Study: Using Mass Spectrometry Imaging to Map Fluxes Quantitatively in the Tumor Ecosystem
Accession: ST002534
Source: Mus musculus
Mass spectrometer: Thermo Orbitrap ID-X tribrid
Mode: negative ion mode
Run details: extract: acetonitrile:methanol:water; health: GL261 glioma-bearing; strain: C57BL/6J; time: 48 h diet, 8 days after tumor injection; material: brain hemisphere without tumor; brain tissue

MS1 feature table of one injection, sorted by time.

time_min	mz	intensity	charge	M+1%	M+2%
2.27	709.353	1.4e3	-	-	-
2.30	134.046	8.0e3	-	-	-
2.30	258.921	7.0e3	-	-	-
2.30	255.229	3.4e3	-	-	-
2.30	147.030	3.2e3	-	-	-
2.30	195.906	3.0e3	-	-	-
2.30	174.955	2.0e3	-	-	-
2.30	169.098	1.8e3	-	-	-
2.30	663.570	1.7e3	-	-	-
2.30	257.925	1.7e3	-	-	-
2.30	350.860	1.6e3	-	-	-
2.30	848.596	1.6e3	-	-	-
2.30	255.227	1.3e3	-	-	-
2.34	157.123	1.4e4	1	10	-
2.34	83.025	1.4e4	-	-	-
2.34	169.018	7.7e3	-	-	-
2.34	272.884	7.5e3	-	-	-
2.34	276.932	7.4e3	-	-	-
2.34	92.022	7.1e3	-	-	-
2.34	111.009	6.7e3	-	-	-
2.34	78.959	6.1e3	-	-	-
2.34	101.061	5.1e3	-	-	-
2.34	88.040	5.0e3	-	-	-
2.34	79.030	4.7e3	-	-	-
2.34	117.929	4.1e3	-	-	-
2.34	92.025	4.1e3	-	-	-
2.34	96.985	4.0e3	-	-	-
2.34	132.929	3.4e3	-	-	-
2.34	114.936	3.4e3	-	-	-
2.34	414.876	3.3e3	-	-	-
2.34	121.041	3.1e3	-	-	-
2.34	143.108	2.8e3	-	-	-
2.34	130.087	2.7e3	-	-	-
2.34	115.076	2.4e3	-	-	-
2.34	396.866	2.3e3	1	37	-
2.34	171.030	2.3e3	-	-	-
2.34	155.947	2.3e3	-	-	-
2.34	95.025	2.2e3	-	-	-
2.34	113.024	1.8e3	-	-	-
2.34	774.539	1.7e3	1	67	-
